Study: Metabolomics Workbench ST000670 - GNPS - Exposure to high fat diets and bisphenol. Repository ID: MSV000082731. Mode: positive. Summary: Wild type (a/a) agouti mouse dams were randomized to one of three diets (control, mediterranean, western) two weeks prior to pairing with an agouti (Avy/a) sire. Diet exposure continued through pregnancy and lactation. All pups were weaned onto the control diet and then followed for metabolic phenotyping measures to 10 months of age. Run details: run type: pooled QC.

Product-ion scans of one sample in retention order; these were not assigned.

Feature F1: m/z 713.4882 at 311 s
# ProductMz	Relative intensity
162.9559	2
184.0729	5
468.4716	1
474.4598	1
498.4817	6
503.2860	1
530.4279	1
621.3073	3
622.4745	9
654.4213	17
677.5427	3
681.3626	2
681.5472	27
713.4934	100

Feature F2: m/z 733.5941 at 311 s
# ProductMz	Relative intensity
184.0726	34
654.4208	4
675.5397	100
713.4939	22
713.5490	2
733.5892	16

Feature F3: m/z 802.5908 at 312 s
# ProductMz	Relative intensity
184.0728	25
773.5062	15
784.5815	100
802.5895	81

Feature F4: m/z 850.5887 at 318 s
# ProductMz	Relative intensity
184.0726	17
500.4821	2
540.4729	53
643.4275	2
664.4659	48
667.5166	2
723.5357	72
746.5277	1
791.5092	5
832.5812	62
850.5886	100

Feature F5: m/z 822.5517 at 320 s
# ProductMz	Relative intensity
184.0728	13
219.1738	1
368.1573	1
386.1667	1
496.3366	2
586.3206	3
604.3325	1
639.4906	5
724.5377	2
763.4807	8
766.4314	1
804.5477	20
819.9094	1
822.5526	100

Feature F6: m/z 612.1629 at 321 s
# ProductMz	Relative intensity
223.0631	27
225.0417	14
281.0493	12
285.0104	4
297.0811	52
299.0600	100
355.0675	67
371.0979	6
373.0793	16
418.9933	4
489.0518	6
505.0858	6
595.1334	21
612.1577	59

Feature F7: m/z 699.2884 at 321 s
# ProductMz	Relative intensity
184.0730	33
516.4738	2
640.4605	2
657.1835	2
678.5011	100

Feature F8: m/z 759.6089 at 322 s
# ProductMz	Relative intensity
184.0729	33
680.4351	5
701.5538	100
739.5085	18

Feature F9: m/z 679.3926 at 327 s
# ProductMz	Relative intensity
59.0621	7
184.0723	17
185.0759	5
186.0759	2
340.3560	9
415.1794	1
621.3434	30
649.3333	1
666.3699	6
679.3832	100

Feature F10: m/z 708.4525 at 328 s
# ProductMz	Relative intensity
88.1127	8
125.0005	2
184.0735	77
621.3444	6
649.4935	4
683.5435	2
701.5560	100

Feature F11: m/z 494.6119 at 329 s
# ProductMz	Relative intensity
102.1261	3
187.0361	5
352.3580	26
371.3160	5
387.1314	6
388.2466	5
388.3546	100
413.2659	7
431.3735	7
435.3702	3
449.3496	8
453.3328	13
453.3893	22
477.3896	3

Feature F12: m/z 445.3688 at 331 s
# ProductMz	Relative intensity
135.1123	6
139.0756	10
165.0907	9
167.0693	9
193.0857	6
203.1270	8
204.1302	8
217.1224	6
289.2877	11
417.3662	7
427.3483	8
428.3675	31
431.3640	100
445.3664	57

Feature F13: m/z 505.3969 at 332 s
# ProductMz	Relative intensity
59.0627	100
149.0234	6
307.1088	11
363.1710	24
419.2335	18
429.3715	42
447.3465	34
469.3261	9
469.3619	44
469.3851	15
475.2965	26
492.4091	83
492.4411	33
505.4031	84

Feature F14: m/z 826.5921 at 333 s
# ProductMz	Relative intensity
184.0726	38
621.4856	2
643.4680	25
704.5182	54
767.4601	22
808.5817	86
826.5867	100

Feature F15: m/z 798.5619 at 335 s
# ProductMz	Relative intensity
149.0233	2
167.0335	1
184.0727	14
391.2830	9
444.2219	1
615.4822	1
711.5287	1
739.4739	1
778.5345	3
780.5430	1
787.5198	15
787.5939	6
787.6588	1
798.5576	100

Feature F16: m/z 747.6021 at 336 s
# ProductMz	Relative intensity
184.0730	74
689.5532	10
730.5327	100

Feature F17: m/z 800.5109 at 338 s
# ProductMz	Relative intensity
184.0725	19
219.1732	30
392.2987	3
613.4771	14
617.4468	8
711.5401	4
737.4645	15
741.4396	10
742.5300	5
780.5486	25
782.5803	5
784.5299	11
796.5414	100
800.5207	90

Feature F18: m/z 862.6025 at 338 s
# ProductMz	Relative intensity
184.0724	19
219.1740	4
617.4468	5
742.5399	3
777.5222	4
796.5440	4
800.5189	18
800.5698	39
801.5537	11
803.4736	4
804.5466	100
845.4759	7
845.5463	5
862.5997	38

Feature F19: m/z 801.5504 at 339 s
# ProductMz	Relative intensity
203.1431	7
219.1744	100
219.7928	5
219.8076	4
219.9228	3
220.0219	4
220.0379	5
220.1415	9
220.2570	8
566.3571	3
728.4609	10
784.5207	42
798.9785	4
801.5456	68

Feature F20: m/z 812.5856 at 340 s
# ProductMz	Relative intensity
184.0728	7
588.3375	3
754.5336	21
794.5952	5
806.5042	100

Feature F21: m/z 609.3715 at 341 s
# ProductMz	Relative intensity
59.0633	12
327.0778	15
383.1390	29
439.2031	85
495.2635	53
551.3271	100
568.3533	8
568.5073	2
609.3787	50

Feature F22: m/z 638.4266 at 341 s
# ProductMz	Relative intensity
88.1129	37
383.1404	15
439.2020	42
453.1262	7
495.2658	36
509.1834	17
551.3221	60
551.4300	6
565.2439	7
565.2628	6
568.3511	9
609.3754	65
621.3090	100
638.4299	81

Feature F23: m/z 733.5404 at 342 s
# ProductMz	Relative intensity
184.0732	54
185.0757	7
186.0779	4
692.5240	3
697.5702	2
715.5735	100
733.5462	82

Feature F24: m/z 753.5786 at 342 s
# ProductMz	Relative intensity
146.9811	17
184.0739	33
465.2363	7
547.4675	28
548.4740	12
569.4518	98
570.4532	48
693.4468	100
694.4465	69
733.5405	7

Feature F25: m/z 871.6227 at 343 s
# ProductMz	Relative intensity
88.0768	2
88.1132	8
184.0730	20
577.5198	10
836.6172	2
843.5807	11
854.5677	100

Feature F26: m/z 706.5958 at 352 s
# ProductMz	Relative intensity
124.9993	3
184.0728	100
185.0758	36
186.0772	26
187.0793	3
688.5701	3
704.3219	2
704.5747	2

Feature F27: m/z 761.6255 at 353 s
# ProductMz	Relative intensity
184.0724	38
185.0760	4
186.0780	3
703.5712	100
706.5789	37
761.6175	11

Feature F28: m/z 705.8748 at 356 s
# ProductMz	Relative intensity
124.9996	2
184.0732	100
185.0762	33
186.0775	14
687.5671	4
703.3210	3

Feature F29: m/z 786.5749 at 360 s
# ProductMz	Relative intensity
124.9993	1
184.0725	36
185.0755	4
186.0764	4
187.0785	1
502.3283	1
520.3444	1
726.5533	2
768.5443	1
782.5637	25
786.5803	100

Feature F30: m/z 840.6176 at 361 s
# ProductMz	Relative intensity
184.0729	12
645.4808	4
769.4752	3
782.5669	100
828.5477	17
840.6175	23

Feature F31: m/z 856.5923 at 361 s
# ProductMz	Relative intensity
184.0726	17
782.5639	21
838.6127	1
840.6122	3
853.8375	1
856.5803	100

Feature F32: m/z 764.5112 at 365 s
# ProductMz	Relative intensity
125.0000	2
184.0731	69
337.2723	6
339.2877	2
579.5313	3
623.4998	100
706.5329	19
729.5839	6
751.5667	2

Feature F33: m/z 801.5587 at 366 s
# ProductMz	Relative intensity
184.0729	16
219.1736	48
369.3504	8
404.3857	2
599.4922	2
607.4641	2
618.5163	2
649.5167	5
732.5511	24
752.5714	2
764.5497	2
784.5239	8
790.5581	29
801.5534	100

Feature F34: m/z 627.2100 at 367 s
# ProductMz	Relative intensity
223.0629	25
224.0659	35
281.0514	21
298.0823	53
299.0616	67
300.0578	71
356.0673	19
372.0966	33
384.0834	14
387.1340	14
430.0909	40
446.1124	42
520.1218	50
627.2130	100

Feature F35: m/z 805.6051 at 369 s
# ProductMz	Relative intensity
184.0727	100
621.4812	2
622.4858	8
746.4745	9
782.5621	5
794.5639	50
803.9824	3
805.6115	47

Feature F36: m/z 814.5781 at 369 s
# ProductMz	Relative intensity
184.0728	25
622.4787	3
746.4768	2
756.5515	6
805.5510	14
805.6163	6
806.5649	100
814.5740	30

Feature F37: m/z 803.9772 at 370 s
# ProductMz	Relative intensity
184.0724	13
413.2609	4
549.4812	6
571.4663	14
599.5020	2
621.4796	10
695.4581	16
745.4743	10
754.5320	100
782.5621	6
783.5688	7
784.5700	3

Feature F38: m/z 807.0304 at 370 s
# ProductMz	Relative intensity
86.0978	4
124.9998	8
184.0730	100
184.8504	2
184.9603	4
185.0749	14
496.3379	3
803.9802	6
804.9819	6

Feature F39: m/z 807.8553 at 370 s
# ProductMz	Relative intensity
86.0977	3
124.9999	7
184.0730	100
184.8503	2
184.8646	2
184.9603	5
185.0754	31
497.3415	2
804.9828	17

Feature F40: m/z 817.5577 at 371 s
# ProductMz	Relative intensity
125.0005	4
184.0729	90
185.0765	17
550.3249	4
645.4819	11
646.4903	2
759.5670	3
769.4752	15
770.4797	3
806.5640	90
807.5681	100
808.5732	11
809.5770	6
810.5875	3

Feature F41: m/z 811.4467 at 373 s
# ProductMz	Relative intensity
184.0724	57
185.0755	16
186.0767	10
187.0808	2
782.5609	3
806.5641	4
809.5775	100

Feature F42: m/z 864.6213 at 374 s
# ProductMz	Relative intensity
184.0721	17
806.5645	100
810.5809	3
811.5883	52
846.6360	4
864.6161	23

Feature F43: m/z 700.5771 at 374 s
# ProductMz	Relative intensity
252.2671	3
264.2685	51
282.2787	6
490.4911	2
502.4968	14
504.5140	2
520.5094	48
538.5200	7
682.5602	100
700.5693	38

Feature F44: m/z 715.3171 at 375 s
# ProductMz	Relative intensity
184.0728	4
252.2693	4
264.2687	41
282.2767	4
502.4979	17
520.5055	46
538.5228	6
574.4861	3
682.5585	100
683.4775	3
700.5704	29

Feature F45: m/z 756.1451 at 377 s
# ProductMz	Relative intensity
184.0727	100
185.0758	6
754.1328	3

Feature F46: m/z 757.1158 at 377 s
# ProductMz	Relative intensity
184.0726	100
185.0762	6
755.6048	12

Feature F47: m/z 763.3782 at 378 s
# ProductMz	Relative intensity
125.0003	7
184.0733	100
185.0760	7
186.0776	7
187.0791	2
478.3296	3
496.3388	6
502.3270	3
575.4994	4
758.5652	47

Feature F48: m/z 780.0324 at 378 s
# ProductMz	Relative intensity
146.9811	6
184.0728	73
185.0761	8
186.0763	4
575.5004	10
597.4838	42
721.4749	51
758.5656	63
759.5676	100
760.5727	42
761.5779	4
762.5805	6
763.5798	51
778.0421	2

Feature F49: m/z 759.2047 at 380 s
# ProductMz	Relative intensity
86.0979	6
125.0000	13
184.0731	100
184.8510	3
184.8637	5
184.9594	9
185.0750	29
186.0744	2
496.3377	4
497.3404	3
756.1349	4
757.1391	15
757.6514	2

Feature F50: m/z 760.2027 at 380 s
# ProductMz	Relative intensity
86.0978	3
125.0000	6
184.0732	100
185.0760	35
186.0778	13
757.1332	2
758.1360	5

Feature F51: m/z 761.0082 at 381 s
# ProductMz	Relative intensity
125.0000	3
184.0734	100
185.0764	29
186.0777	12
758.1350	2

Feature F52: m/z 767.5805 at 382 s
# ProductMz	Relative intensity
184.0729	39
185.0759	4
579.5320	3
626.5173	2
758.5667	100
759.5698	95
760.5721	9
762.5773	20
767.5739	33

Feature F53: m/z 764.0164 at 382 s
# ProductMz	Relative intensity
184.0731	5
186.0770	3
579.5320	100
623.5007	92
751.5350	3

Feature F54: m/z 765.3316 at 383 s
# ProductMz	Relative intensity
184.0730	5
579.5334	87
580.5370	72
623.5009	59
624.5042	100
748.5490	6
763.5865	9

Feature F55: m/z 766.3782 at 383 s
# ProductMz	Relative intensity
184.0729	91
579.5319	20
580.5359	45
581.5380	19
623.4997	8
624.5049	34
625.5112	45
758.5667	100
764.1131	3
764.5222	3

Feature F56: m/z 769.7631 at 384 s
# ProductMz	Relative intensity
184.0733	9
579.5336	27
580.5374	100
721.4746	2
752.5505	7
758.5681	15
759.5707	5

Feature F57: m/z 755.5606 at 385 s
# ProductMz	Relative intensity
184.0726	64
599.5044	3
600.5045	18
601.5167	3
602.5105	11
741.5303	8
743.5263	7
743.6011	100

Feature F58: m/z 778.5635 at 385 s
# ProductMz	Relative intensity
184.0726	48
478.3256	2
502.3284	2
579.5318	52
600.5024	8
602.5141	4
737.6207	2
741.5009	2
741.5293	5
743.5209	2
743.6044	36
755.5886	69
758.5649	14
778.5710	100

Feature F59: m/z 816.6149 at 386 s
# ProductMz	Relative intensity
184.0735	78
522.3563	2
758.5677	100
808.5814	72

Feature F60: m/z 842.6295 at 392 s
# ProductMz	Relative intensity
184.0728	28
784.5829	100
834.5964	56
842.6312	22

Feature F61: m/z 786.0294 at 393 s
# ProductMz	Relative intensity
86.0978	2
125.0001	5
184.0733	100
185.0761	26
186.0774	4
772.5814	2
783.0663	5
784.0684	2

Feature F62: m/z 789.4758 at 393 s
# ProductMz	Relative intensity
184.0725	100
185.0758	39
186.0771	37
187.0793	12
605.4924	8
606.4915	8
729.4766	19
730.4824	38
731.5999	31
772.5847	16
784.5823	19
785.5861	7
786.5806	6
787.5880	13

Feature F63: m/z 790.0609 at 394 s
# ProductMz	Relative intensity
184.0730	100
185.0752	4
186.0775	4
550.3281	3
605.5457	7
649.5187	31
730.4796	8
731.4924	5
731.6031	7
772.5777	5
773.5893	3
784.5828	4
785.5828	4
788.0306	3

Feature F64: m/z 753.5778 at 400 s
# ProductMz	Relative intensity
184.0730	2
266.2852	2
279.2693	2
364.2604	14
385.2726	45
508.2821	2
570.5200	14
607.5062	11
612.5333	5
694.5112	23
748.5234	80
753.5843	100

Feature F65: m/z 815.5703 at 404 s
# ProductMz	Relative intensity
184.0735	56
772.5827	100

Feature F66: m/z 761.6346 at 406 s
# ProductMz	Relative intensity
86.0978	3
125.0004	9
184.0734	100
184.8517	3
184.8636	5
184.9601	8
185.0757	34
496.3382	3
497.3416	4
578.5182	3
759.1485	21

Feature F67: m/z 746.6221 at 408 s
# ProductMz	Relative intensity
184.0733	100
185.0760	15
186.0772	4
337.2728	36
364.2604	12
559.5057	8
700.5228	50
744.2126	2

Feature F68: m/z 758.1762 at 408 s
# ProductMz	Relative intensity
184.0732	100
185.0758	6
746.5897	21

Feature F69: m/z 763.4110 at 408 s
# ProductMz	Relative intensity
124.9994	2
184.0733	100
185.0762	31
186.0774	21
758.5668	18
758.6149	6
761.1473	4

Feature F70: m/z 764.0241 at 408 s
# ProductMz	Relative intensity
125.0003	3
184.0731	100
185.0762	37
186.0772	28
187.0802	4
579.5286	5

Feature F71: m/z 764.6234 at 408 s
# ProductMz	Relative intensity
184.0730	100
185.0759	46
186.0773	42
187.0808	10
579.5304	29

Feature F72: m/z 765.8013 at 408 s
# ProductMz	Relative intensity
184.0724	100
185.0759	40
186.0775	44
187.0815	13
188.0836	3
579.5332	25
580.5347	24
623.5090	4
625.5069	3
707.4752	3
760.5914	4
761.5880	4
762.1546	4
763.5904	50

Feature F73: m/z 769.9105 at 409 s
# ProductMz	Relative intensity
184.0735	100
185.0759	12
628.5352	9
760.5819	33
761.5849	37
762.5854	7
766.5679	12
767.1211	2

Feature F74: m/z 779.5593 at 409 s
# ProductMz	Relative intensity
184.0728	47
185.0751	6
478.3276	7
504.3396	8
577.5204	4
596.5331	3
628.5305	5
720.5231	5
760.5781	12
761.5798	13
762.5845	4
769.5867	100
770.5988	36

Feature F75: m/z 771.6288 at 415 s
# ProductMz	Relative intensity
184.0736	100
185.0758	9
604.5355	6
745.5543	2
745.6171	49
769.1337	2

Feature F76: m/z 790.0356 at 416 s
# ProductMz	Relative intensity
124.9996	3
184.0731	100
185.0763	33
186.0773	23
187.0805	3
771.6082	8
774.5967	53
787.0757	3

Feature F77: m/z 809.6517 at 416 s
# ProductMz	Relative intensity
184.0736	32
626.5167	1
651.5311	9
750.5108	2
786.6000	1
791.6390	1
792.5549	6
807.0601	1
809.6468	100

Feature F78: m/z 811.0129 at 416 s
# ProductMz	Relative intensity
86.0979	3
125.0003	6
184.0734	100
184.9608	4
185.0755	9
524.3701	3
808.0038	7
809.0002	3

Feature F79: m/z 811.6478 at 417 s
# ProductMz	Relative intensity
86.0976	2
125.0002	6
184.0732	100
184.9606	4
185.0758	29
525.3730	2
809.0033	14

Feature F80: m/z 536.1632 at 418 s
# ProductMz	Relative intensity
147.0641	2
149.0447	7
167.0554	7
223.0636	3
239.0942	5
281.0506	16
283.0299	3
299.0615	80
344.9755	10
359.0278	9
415.0363	21
503.1062	32
519.1376	23
536.1641	100

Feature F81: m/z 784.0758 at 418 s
# ProductMz	Relative intensity
124.9990	2
184.0731	100
185.0768	5
299.0633	9
300.0609	4
301.0590	8
417.0332	3
505.1057	7
521.1337	6
536.1702	4
538.1628	16

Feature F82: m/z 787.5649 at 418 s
# ProductMz	Relative intensity
86.0978	3
125.0002	8
184.0730	100
184.8512	3
184.8637	4
184.9598	7
185.0751	30
524.3690	3
525.3724	4
604.5333	2
784.5814	4
785.0773	22

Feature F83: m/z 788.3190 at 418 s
# ProductMz	Relative intensity
125.0001	4
184.0731	100
185.0759	35
186.0774	14
786.0785	8

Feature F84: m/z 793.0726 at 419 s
# ProductMz	Relative intensity
184.0728	16
185.0762	5
186.0773	5
651.5299	10
652.5350	18
788.5997	4
789.6062	4
790.6086	100

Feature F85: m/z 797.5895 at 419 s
# ProductMz	Relative intensity
184.0729	96
185.0763	10
625.5132	8
628.5375	3
651.5323	13
652.5366	27
749.5056	11
786.5966	100
787.5988	23
788.6002	3
790.6078	43
792.5573	8
792.6018	4
793.5618	24

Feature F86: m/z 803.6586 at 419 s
# ProductMz	Relative intensity
184.0729	50
185.0763	2
625.5129	5
749.5093	5
785.6556	2
786.5965	28
787.5999	6
790.6055	3
797.6176	83
803.6588	100

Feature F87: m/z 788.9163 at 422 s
# ProductMz	Relative intensity
125.0001	4
184.0735	100
185.0764	43
186.0779	19
786.0764	9

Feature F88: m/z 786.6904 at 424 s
# ProductMz	Relative intensity
86.0979	3
125.0001	8
184.0729	100
184.8505	3
184.8620	5
184.9592	8
185.0651	8
185.1669	6
502.3268	3
506.3576	2
524.3687	7
603.5294	3
784.0792	25

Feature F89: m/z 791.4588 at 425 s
# ProductMz	Relative intensity
124.9992	5
184.0731	100
185.0764	7
186.0774	7
187.0797	3
502.3266	4
524.3717	5
603.5300	4
650.5173	7
748.4904	4
774.5968	13
786.5959	98
787.6015	4
788.6022	2

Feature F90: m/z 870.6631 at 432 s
# ProductMz	Relative intensity
184.0727	13
812.6137	100
818.6010	18
870.6616	24

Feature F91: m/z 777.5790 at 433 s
# ProductMz	Relative intensity
307.2973	4
311.2578	7
337.2749	7
385.2736	83
386.2770	100
392.2918	49
393.2951	36
508.2803	5
509.2838	8
573.4867	36
608.5226	7
636.5421	46
759.5472	6
775.0679	4
